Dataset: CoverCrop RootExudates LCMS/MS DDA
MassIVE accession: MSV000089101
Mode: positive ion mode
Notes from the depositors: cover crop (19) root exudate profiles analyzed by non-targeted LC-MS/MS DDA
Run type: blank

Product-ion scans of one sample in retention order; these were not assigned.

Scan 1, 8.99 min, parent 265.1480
81.0730 8
83.0585 8
107.0850 10
109.1041 14
109.1129 7
111.0441 9
113.0564 8
119.0908 10
121.1000 21
123.0825 17
131.0868 10
137.1422 7
138.0686 7
145.0585 8
145.0978 9
149.0251 49
149.0925 27
149.0973 9
153.0533 9
162.1290 11
163.1157 21
209.1136 8
219.1712 9
235.1367 23
236.1362 16
249.1528 8
250.1575 100
251.1568 9

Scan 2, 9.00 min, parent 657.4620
59.0487 7
59.0537 8
115.0779 8
117.0923 100
149.0263 5
175.1352 25
207.1069 6
233.1767 22
234.1876 9
265.1079 5
265.1426 9
277.1005 7
337.1706 5
349.2657 6
365.1959 10
378.7027 5
407.3236 7
469.2846 7
472.3153 8
473.3334 7
515.2428 10
525.2893 10
535.2584 10
558.0259 7
577.0334 6
597.2889 8
621.3049 7
657.4620 11

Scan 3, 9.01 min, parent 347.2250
69.0658 34
69.0710 54
74.9448 34
95.0822 49
109.1000 61
115.0038 36
123.0858 73
137.0630 49
145.0689 69
147.0516 34
162.1295 36
165.1314 41
180.1107 82
194.1042 41
203.1138 100
203.1217 63
233.1170 41
238.1713 37
245.1830 36
246.1772 36
262.0616 48
270.1648 47
275.1549 55
289.1311 36
289.1728 40
289.2381 41
312.2335 41
340.7162 41

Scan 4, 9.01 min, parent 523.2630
181.0815 30
219.1764 20
235.1338 23
251.1268 16
263.1659 29
265.1703 16
277.1318 21
277.1472 40
293.1282 15
317.2220 19
319.1974 21
351.1627 15
393.2281 15
393.2392 37
395.6637 20
425.2125 16
443.2734 16
453.2672 20
463.3125 29
464.3119 15
465.2103 23
477.3271 31
483.7858 16
488.2292 15
488.2698 21
505.3094 32
505.3492 30
523.2657 100

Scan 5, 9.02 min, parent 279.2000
137.0965 16
201.0467 100
202.0500 10

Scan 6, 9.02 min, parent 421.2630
123.0471 19
126.0586 22
127.0656 12
177.1310 19
247.1048 12
249.1809 42
249.1933 42
250.1881 21
252.1279 12
265.1734 13
288.2541 17
291.2062 15
296.2868 12
296.2997 12
307.2235 38
316.2785 13
318.2725 22
318.2917 12
321.2273 12
335.1925 30
339.1515 14
348.2642 12
361.2331 12
363.2280 16
363.2618 100
381.2061 16
403.3039 17
404.3486 13

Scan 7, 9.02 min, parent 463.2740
109.1055 6
117.0782 6
149.1034 6
182.1723 6
193.1273 7
195.0687 8
221.1213 8
231.1873 9
239.0999 8
321.1462 6
321.1665 7
375.2453 8
375.3036 19
378.1997 9
389.2492 6
401.2333 15
401.2915 6
401.3035 7
401.3157 6
403.2403 6
403.2530 6
403.2874 12
405.2645 10
405.2933 6
423.2136 7
445.2886 14
446.3007 6
463.2704 100

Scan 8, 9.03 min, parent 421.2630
123.0837 12
126.0565 24
147.1220 12
193.1176 12
195.1094 10
207.1475 15
223.1299 9
243.1436 11
249.1839 77
297.2949 10
303.2325 11
307.2246 42
307.2415 12
308.2372 13
318.2827 34
321.2336 16
335.1907 28
349.2375 11
359.2935 12
362.2927 17
363.2151 11
363.2329 18
363.2561 28
363.3334 31
364.3440 15
381.1850 15
403.2565 10
421.2603 100

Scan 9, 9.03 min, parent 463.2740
97.0650 17
109.1084 9
249.1154 10
251.1258 10
275.1654 19
279.1606 12
291.1989 14
293.1713 9
325.2070 12
337.2614 13
349.2003 13
375.2898 25
376.2292 10
383.2202 10
387.7285 10
401.2941 33
402.3305 10
403.2469 36
403.2646 34
403.2835 9
419.2881 18
419.3136 9
423.1601 12
423.2746 9
436.2973 10
445.3048 47
446.2899 12
463.2718 100

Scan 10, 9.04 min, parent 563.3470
221.1128 45
224.2430 31
251.0927 36
281.1458 34
295.1527 51
304.1676 60
332.1919 32
333.2080 61
349.2021 54
365.2271 66
368.1801 32
377.2684 61
387.2313 32
389.2857 33
391.2931 36
408.2951 31
422.2400 48
463.3147 39
503.2698 57
503.3023 100
503.3330 57
504.3084 42
505.3132 62
523.1906 56
523.2490 50
528.3093 32
545.3380 39
546.4293 54

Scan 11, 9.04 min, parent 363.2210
83.0836 28
93.0722 43
95.0512 32
107.0892 30
119.0934 71
121.0935 32
133.0995 42
137.1044 53
153.1302 42
158.0615 32
159.1242 33
163.1043 28
167.1064 41
169.1058 49
171.1195 34
174.1368 33
187.1232 73
207.1084 57
207.9616 28
235.1679 39
247.1750 88
250.1892 61
257.1515 32
303.2418 54
305.1847 47
305.2143 75
323.1647 40
345.2451 100

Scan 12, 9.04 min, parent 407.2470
79.0612 6
83.0927 13
95.0844 12
97.0645 12
123.0864 16
149.0969 6
151.0775 8
200.1507 6
207.1393 9
233.1876 6
273.1813 5
279.1540 6
289.2173 8
291.1594 6
293.1475 7
320.1535 5
334.2464 6
335.1624 7
335.1914 13
335.2213 5
345.2679 5
345.2862 8
347.2649 6
349.2492 5
367.1544 100
367.1976 5
389.2733 19
407.2425 22

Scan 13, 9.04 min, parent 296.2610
71.0821 20
71.0860 24
81.0692 73
93.0717 37
95.0841 70
95.0916 35
97.1003 35
107.0871 39
107.0928 23
109.1020 39
111.1180 32
121.0992 21
121.1063 47
133.1104 32
137.0974 51
137.1347 17
140.9188 20
149.0267 21
149.1311 52
149.1418 100
155.1127 33
159.1250 32
163.1463 22
191.1454 19
203.1816 17
216.0621 25
239.2385 43
251.1705 30

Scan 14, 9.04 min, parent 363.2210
69.0736 31
91.0550 32
118.0639 48
119.0879 35
133.0992 56
136.1285 35
152.0665 26
153.0894 37
156.0487 27
166.1705 23
167.1147 38
168.9645 51
175.0828 39
215.1026 27
223.1129 53
235.0683 25
235.1127 23
249.1161 37
259.1402 24
281.1437 23
293.1312 26
305.2121 55
307.3311 45
323.1638 23
328.2764 29
345.1980 23
345.2389 100
348.1143 29

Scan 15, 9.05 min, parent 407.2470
198.9790 5
205.1618 6
325.1581 4
345.2790 10
345.2934 5
367.1526 100

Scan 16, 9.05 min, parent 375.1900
107.0885 25
109.0672 12
109.1031 14
121.1022 8
123.0443 15
123.0866 21
137.0555 26
137.0680 12
137.1335 15
203.1063 100
217.1050 9
233.1183 9
249.0566 15
252.1231 8
261.1501 47
271.2358 14
275.1652 37
292.2361 8
293.1937 10
315.2294 8
317.1730 20
317.2102 14
331.2513 8
347.2539 11
357.1482 8
357.2430 14
357.2568 12
358.3070 11

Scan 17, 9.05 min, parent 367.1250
81.0771 86
91.0570 57
107.0887 41
109.0947 53
113.0597 28
128.0634 37
135.1232 36
137.1054 67
145.0974 49
147.1145 58
158.1063 49
161.1041 68
163.1110 42
163.1575 56
180.1021 39
181.0883 30
198.9690 100
213.1546 39
219.1771 30
221.1553 36
222.2310 56
251.1011 50
268.1338 29
286.2232 70
309.1639 29
327.1682 64
327.1803 55
327.1945 51

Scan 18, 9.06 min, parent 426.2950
81.0785 12
100.1177 14
101.0630 22
101.0704 15
111.0385 15
111.0465 43
128.0654 12
128.0734 13
129.0556 24
176.9667 17
180.1777 54
181.1662 15
182.1520 29
198.1796 11
198.1901 15
210.1414 35
210.1529 89
253.1647 12
280.2675 100
293.1536 12
298.2165 12
298.2737 55
309.2141 25
309.2367 11
321.2043 12
333.1748 11
345.1671 73
426.2968 11

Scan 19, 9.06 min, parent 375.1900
71.0556 11
111.0113 9
123.0423 35
123.0813 17
127.0818 14
137.0546 14
137.0614 14
137.0711 18
157.0645 13
159.0584 13
177.0932 10
203.1053 100
204.1163 49
253.0598 19
256.1160 16
261.1512 98
265.1502 9
275.1598 25
277.1476 18
287.2301 38
291.2088 11
293.2050 17
311.1724 10
317.2189 28
341.2119 12
357.2418 24
358.2237 9
358.2585 45

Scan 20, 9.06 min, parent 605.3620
125.1018 67
139.0772 57
143.0368 51
203.1149 73
224.0732 64
237.0820 44
251.1352 61
264.1346 77
267.1189 45
319.1852 43
337.2769 44
359.2238 51
377.2122 43
393.2324 87
453.1084 47
473.2543 100
487.7216 56
502.9142 43
505.3167 44
513.2322 57
518.3801 56
519.2242 60
530.2830 55
542.2770 45
545.3016 82
545.3496 74
565.3421 49
588.3555 77

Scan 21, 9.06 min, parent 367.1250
81.0684 42
95.0872 83
108.0885 32
109.1092 40
119.0898 97
123.1096 32
123.1163 43
123.1254 32
124.1263 52
135.0807 64
144.0521 61
155.0717 32
155.1084 32
163.1532 61
164.0914 36
173.1441 58
191.1495 51
198.9596 56
198.9680 70
221.1636 73
237.7262 45
255.0971 57
267.0905 47
303.7519 44
322.3107 36
325.2462 57
327.0811 100
347.2029 53

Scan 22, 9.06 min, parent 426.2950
100.1100 12
100.1186 9
111.0458 50
123.0794 9
128.0681 18
129.0518 11
163.1537 10
176.9807 15
180.1770 35
181.1697 28
198.1922 11
199.1666 15
210.1477 40
210.1565 38
281.2654 11
281.2819 10
298.2775 46
298.2888 17
299.2796 10
303.2165 11
308.2232 26
318.0707 8
345.1602 100
367.2278 9
369.1655 17
391.2190 9
409.2487 11
426.2949 8

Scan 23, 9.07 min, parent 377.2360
107.0762 12
107.0873 11
121.1095 8
123.0840 11
135.0924 16
137.0984 17
149.0943 20
151.1135 13
163.1150 16
177.9698 14
178.1404 8
181.0864 17
193.0875 42
207.0973 10
220.0258 9
255.1076 9
261.1420 20
263.1637 9
267.1710 11
277.2036 10
289.2238 9
293.1821 8
305.2103 12
319.1888 11
319.2251 100
319.2365 50
331.2354 14
337.1847 20

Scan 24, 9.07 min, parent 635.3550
139.1110 37
175.1484 44
195.1475 100
227.1434 40
263.1716 77
276.1535 32
277.1754 38
309.1651 41
337.6557 42
349.1188 63
361.2014 30
369.2437 30
378.2818 56
384.2033 50
393.2596 44
399.1637 50
406.3033 45
407.2403 50
419.2806 42
427.7123 41
432.2848 34
463.2975 39
491.2484 40
547.3594 48
561.3878 30
575.3600 53
595.2867 48
617.3671 83

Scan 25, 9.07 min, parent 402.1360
107.0817 34
109.0685 62
109.0994 58
110.9796 68
123.0795 34
123.1176 34
135.1197 69
163.0699 63
177.0837 43
180.0807 43
185.0317 38
190.1698 68
258.1242 63
263.1519 35
275.1544 39
284.2669 53
308.2201 85
310.3226 96
321.1451 82
343.2177 53
345.2206 100
345.2496 59
357.2324 49
361.2034 42
361.2328 61
361.2758 63
362.2185 35
363.1683 51

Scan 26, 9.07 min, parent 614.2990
83.0902 6
105.0358 6
113.0648 7
117.0938 5
141.1292 6
181.0917 8
186.0573 12
200.1039 6
211.1171 5
239.1721 7
248.0644 6
275.0624 10
277.1861 9
313.1284 6
315.1391 8
335.2248 5
338.2621 13
347.1509 5
353.1969 6
367.1898 12
374.1652 8
394.1237 12
455.2003 7
555.2482 6
555.3005 15
556.2920 5
575.0757 7
614.2967 100

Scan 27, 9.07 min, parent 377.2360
107.0876 12
119.0866 21
123.0783 12
123.1223 18
125.0244 12
145.0183 16
149.0963 22
159.1258 17
165.1762 14
181.0860 19
193.0822 28
195.0703 14
231.1519 13
247.1723 14
247.1855 14
293.1799 14
317.2076 20
317.2253 12
318.2126 14
319.1835 17
319.2278 100
320.2276 19
336.8489 14
337.1501 15
359.2568 19
359.2702 14
360.2582 12
377.2344 92

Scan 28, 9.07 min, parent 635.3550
123.0464 44
131.0541 40
135.1238 81
181.0844 70
237.1568 76
253.1402 49
255.1687 54
281.1419 47
295.1639 49
337.1739 52
341.8802 62
345.2308 66
363.2511 57
367.2204 49
433.2666 100
466.2888 56
475.9726 46
477.2881 54
483.2226 70
487.1999 78
503.2570 46
505.2806 56
516.3430 44
531.3021 42
553.3235 47
575.4152 57
619.3765 66
621.2310 53

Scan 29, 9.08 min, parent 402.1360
84.0589 53
109.1052 51
119.0935 61
123.0385 51
124.0843 53
131.1121 74
149.0262 51
161.1340 51
165.1336 74
192.9549 100
193.0936 61
201.0891 51
205.1270 53
207.1346 58
211.1232 63
218.1231 53
219.1857 68
247.1359 46
253.2051 60
265.1086 49
278.1681 81
289.1754 46
314.0650 54
317.0302 47
345.2518 56
357.2174 77
361.1335 77
361.2334 54

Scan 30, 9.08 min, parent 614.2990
91.0623 41
97.0650 39
111.0837 45
114.0934 33
124.0450 36
163.0796 43
221.1539 32
223.1684 34
225.0921 75
237.1426 42
279.1607 39
282.1164 33
298.1959 34
331.9026 38
342.1601 52
362.1947 39
385.1891 59
395.7671 31
398.1821 49
399.1823 31
439.2228 47
441.1575 39
455.2093 100
555.2702 80
556.3105 33
561.2569 63
578.3185 32
579.3449 49

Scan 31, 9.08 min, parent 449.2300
123.0429 73
123.0474 33
168.0538 38
179.1082 88
203.1084 79
221.1201 31
223.0898 36
223.0982 35
235.1302 39
261.1432 35
261.1593 35
262.1473 33
263.2073 37
277.1404 37
295.1528 44
311.1886 55
350.3383 36
361.2669 31
367.1459 100
373.2467 30
375.2151 55
387.2856 36
389.2266 36
389.2408 53
389.2695 64
403.2786 47
431.2743 49
431.3029 29

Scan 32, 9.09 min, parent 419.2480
111.0819 43
123.0412 35
139.0792 26
147.1206 30
164.1167 20
233.1334 25
248.1781 22
294.1751 22
304.1684 23
305.2128 82
315.2238 25
319.2177 39
319.2460 30
320.2285 22
331.2595 34
331.2729 22
333.1684 22
344.2299 29
359.2140 25
360.2229 24
361.2273 34
361.2413 100
361.2598 54
379.2532 23
391.1559 21
401.2289 58
401.2698 76
402.9904 23

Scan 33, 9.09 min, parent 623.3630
124.0957 39
148.0864 46
155.0309 53
165.0962 100
181.0871 43
225.1049 51
249.1423 59
251.1282 39
255.0946 60
305.2206 53
326.1902 42
337.1607 46
355.2005 45
418.1917 40
437.2337 54
438.3625 42
450.2297 53
506.4613 73
519.3765 47
521.2566 51
539.3531 53
545.3092 40
563.3719 46
567.3090 51
582.3400 51
583.2270 49
586.3133 40
589.3774 52

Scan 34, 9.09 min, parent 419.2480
83.0568 27
121.0636 15
123.1213 12
143.0914 11
151.1627 11
159.1159 13
164.1171 23
167.0410 16
179.1080 14
209.1189 11
217.1322 15
233.1294 30
235.1437 21
247.1720 21
261.2625 14
307.1915 18
319.2262 28
345.2587 19
348.2156 12
357.2654 12
357.2875 37
358.2681 15
360.2269 17
361.2370 42
385.2417 19
401.3259 14
402.2289 11
419.2425 100

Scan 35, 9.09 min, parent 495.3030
107.0484 11
137.0624 13
161.1297 10
184.0703 21
215.0678 15
249.1829 100
251.0982 24
262.1982 13
263.1949 15
265.1787 10
281.1979 10
307.2203 23
307.2342 18
308.1540 13
308.2222 14
308.2328 17
321.2393 41
322.2397 15
323.2242 16
363.2708 11
377.2799 10
403.2525 11
414.1160 14
435.3034 13
437.2890 10
455.2281 12
477.3433 21
495.3092 41

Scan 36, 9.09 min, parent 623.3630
217.1254 11
255.1136 5
255.1277 8
261.1467 12
279.1477 6
287.1292 5
307.1966 13
333.1715 7
337.2374 11
376.2548 6
377.1945 12
394.1917 6
407.2512 7
437.3275 5
451.2302 5
453.2849 6
460.2466 7
461.2194 9
463.2995 11
507.3319 8
523.3312 5
536.3593 7
560.3640 6
563.4102 6
565.2767 12
565.3279 5
593.3743 5
623.3654 100

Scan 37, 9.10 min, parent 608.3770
109.0978 39
123.0803 46
263.1685 63
263.1971 42
265.1633 48
277.1873 46
279.1606 61
281.1471 49
292.1762 38
323.1820 59
335.1844 37
381.2238 45
415.2715 86
493.2351 34
495.2849 38
503.1832 33
507.3071 66
516.3893 38
521.4047 50
535.3460 40
548.3724 57
549.2305 100
549.3602 90
563.3472 54
567.3076 39
567.3293 36
568.2891 52
590.3273 40

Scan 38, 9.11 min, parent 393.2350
99.0777 30
107.0815 34
109.0762 58
116.0605 26
119.0868 35
133.1027 50
152.1106 31
171.1224 30
189.0894 45
207.1029 32
217.1252 29
228.0681 25
233.1987 26
236.1418 58
237.1527 39
241.0491 27
267.1762 30
279.1611 25
293.1724 36
305.2026 32
305.2292 47
319.2114 31
319.2252 70
333.2459 41
335.2283 100
353.2072 27
375.2545 56
375.2897 51

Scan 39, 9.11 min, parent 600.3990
101.0608 100
102.0692 6
123.0819 7
125.0663 6
159.1002 11
159.1110 6
175.1208 4
209.0784 4
217.1457 5
227.0807 8
233.1088 4
275.1831 8
277.1735 5
288.0970 5
310.0852 5
338.1430 6
391.2688 5
392.6628 6
427.1664 6
429.2152 6
443.1829 4
449.7897 8
472.2833 9
473.2884 5
484.2068 6
495.7809 5
499.3806 5
541.2681 6

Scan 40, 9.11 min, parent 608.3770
109.0662 9
123.0790 9
165.1015 21
234.1308 8
237.1167 13
255.1298 12
261.1902 9
263.1615 9
296.1617 9
321.1716 13
327.0705 10
339.6727 8
349.2718 18
355.1268 9
366.2808 13
387.2921 12
436.2429 49
471.0775 9
485.9566 10
493.2896 11
502.7853 9
545.2896 20
549.3571 15
555.3974 13
561.7579 9
567.3165 11
587.2327 30
608.3796 100

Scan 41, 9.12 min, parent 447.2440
173.0929 22
181.0875 21
235.1321 42
247.1404 30
251.1300 20
275.1632 23
277.1478 20
277.1895 52
301.2158 20
302.6710 30
309.1640 33
333.1941 19
345.2808 21
348.2128 21
349.2061 26
359.2332 33
359.2607 100
365.2485 25
387.2491 52
388.2200 25
388.2590 23
389.2187 24
389.2346 53
403.3020 21
407.2419 25
429.2640 20
429.2993 31
430.3399 21

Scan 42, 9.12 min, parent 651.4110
111.0914 85
142.0970 53
149.1015 76
168.0733 51
195.1087 56
201.0788 51
203.0339 47
220.1506 63
235.1296 54
291.2362 53
308.1529 53
320.1928 49
333.2035 75
347.0961 51
357.1285 51
374.3297 49
381.2156 100
423.2094 49
483.2804 66
504.3227 63
505.2659 97
550.3468 54
566.3719 80
589.3358 66
589.9454 49
591.2664 53
591.3886 56
634.3645 57

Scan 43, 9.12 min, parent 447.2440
96.0953 29
97.0673 21
109.0640 26
123.0446 21
139.0712 20
139.1190 26
187.1618 42
203.0997 22
273.1483 28
277.1417 29
305.1712 21
307.1651 27
319.1763 26
359.2549 72
361.2471 35
362.1206 23
373.2486 22
385.2665 22
387.2216 100
387.2495 39
389.2628 23
391.2042 29
403.2804 60
407.1747 24
407.2409 23
429.2618 25
430.3036 32
447.2382 75

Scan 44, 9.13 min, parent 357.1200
130.0461 21
133.1079 18
145.1065 40
149.1345 78
151.0795 22
159.1187 26
160.0908 19
162.1063 19
171.1211 37
174.0996 19
176.1586 22
191.1092 18
191.1432 39
209.0494 30
219.1322 37
219.1459 35
235.1768 18
269.1976 30
276.1191 22
283.2715 19
287.1754 22
316.1767 21
316.1868 19
316.2011 22
317.1957 100
317.2214 26
351.1404 24
352.3754 20

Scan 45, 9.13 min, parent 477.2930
137.0977 34
149.0348 40
165.0891 40
193.0917 37
207.1016 56
235.1379 92
235.1692 42
237.1232 36
261.1559 50
263.1640 38
264.1202 46
275.1544 43
293.3003 53
307.2252 43
363.2486 59
365.2318 36
375.2644 57
389.2973 71
389.3151 34
415.2920 39
416.3233 60
417.2234 38
417.2682 59
417.2932 100
419.2810 90
437.2686 37
459.2841 59
459.3094 95

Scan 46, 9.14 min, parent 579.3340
123.0489 52
193.0834 53
195.0711 57
217.1153 46
309.1707 51
311.1392 47
335.0753 64
345.2910 61
347.1858 74
347.2199 76
349.2407 46
351.1518 64
395.2388 60
416.9294 48
433.3716 47
440.3542 51
480.8690 54
519.3479 88
519.3677 57
520.2946 47
520.3350 61
521.3775 70
543.3097 53
544.4462 70
550.2923 100
561.2461 72
561.3544 63
569.8925 71

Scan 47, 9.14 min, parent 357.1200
74.0268 49
79.0555 31
83.0886 54
94.0804 82
100.0411 36
123.1189 66
135.1198 65
150.9675 32
167.1454 45
173.1386 100
190.1267 36
191.1377 54
192.0977 36
203.1014 39
205.1205 32
232.0945 43
233.1539 63
259.0997 43
267.0938 47
275.1089 77
298.2885 42
301.1526 38
317.1866 65
317.1974 57
317.2623 49
321.2013 42
343.1034 34
347.0035 36

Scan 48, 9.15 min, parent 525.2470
110.0353 15
123.0442 13
138.0656 25
138.0726 7
191.1545 12
209.0810 7
210.0882 100
211.0930 7
215.1476 5
237.1124 5
238.1148 9
241.0938 6
265.1236 11
270.1562 6
299.2110 8
301.2262 5
309.1365 13
309.1516 5
311.1450 12
319.1542 6
323.2192 7
337.1600 6
367.2498 6
384.2772 5
436.9990 5
465.3190 9
479.2817 6
481.7075 5

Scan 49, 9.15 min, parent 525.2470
110.0316 18
110.0370 21
123.0402 13
138.0663 17
149.1306 4
181.0853 6
207.0615 5
210.0864 100
210.0968 23
211.0866 13
211.0967 7
237.1110 6
238.1174 8
239.1272 16
247.1344 4
251.1319 5
295.1889 5
309.1318 32
311.1407 9
311.1514 25
314.9485 4
337.2393 4
340.8597 6
355.1884 5
363.2339 6
465.2894 10
507.2545 4
525.2523 49

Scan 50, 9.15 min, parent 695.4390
89.0624 1
121.0700 3
140.0845 2
212.0945 3
221.1257 3
265.1121 2
281.1716 2
293.1726 2
347.8207 2
361.1951 2
367.1725 2
397.3007 3
417.2251 2
425.2271 3
454.2029 3
465.2480 2
473.2160 2
479.2015 2
525.3024 2
560.6703 4
564.3282 2
571.3375 2
582.1766 2
594.2561 2
635.3917 2
661.1888 2
677.3307 2
695.4486 100

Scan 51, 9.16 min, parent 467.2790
113.0586 10
115.0603 21
123.0872 14
127.1125 10
137.0957 16
153.0961 11
167.0057 14
221.1434 10
239.0716 12
249.1862 14
253.1051 13
268.1779 12
271.1839 10
281.1798 13
293.1830 17
297.0807 14
306.2516 19
338.2512 20
339.2084 10
368.1549 14
379.2126 11
385.8579 20
407.2728 13
408.2789 10
410.2975 10
422.2106 11
439.3517 12
467.2732 100
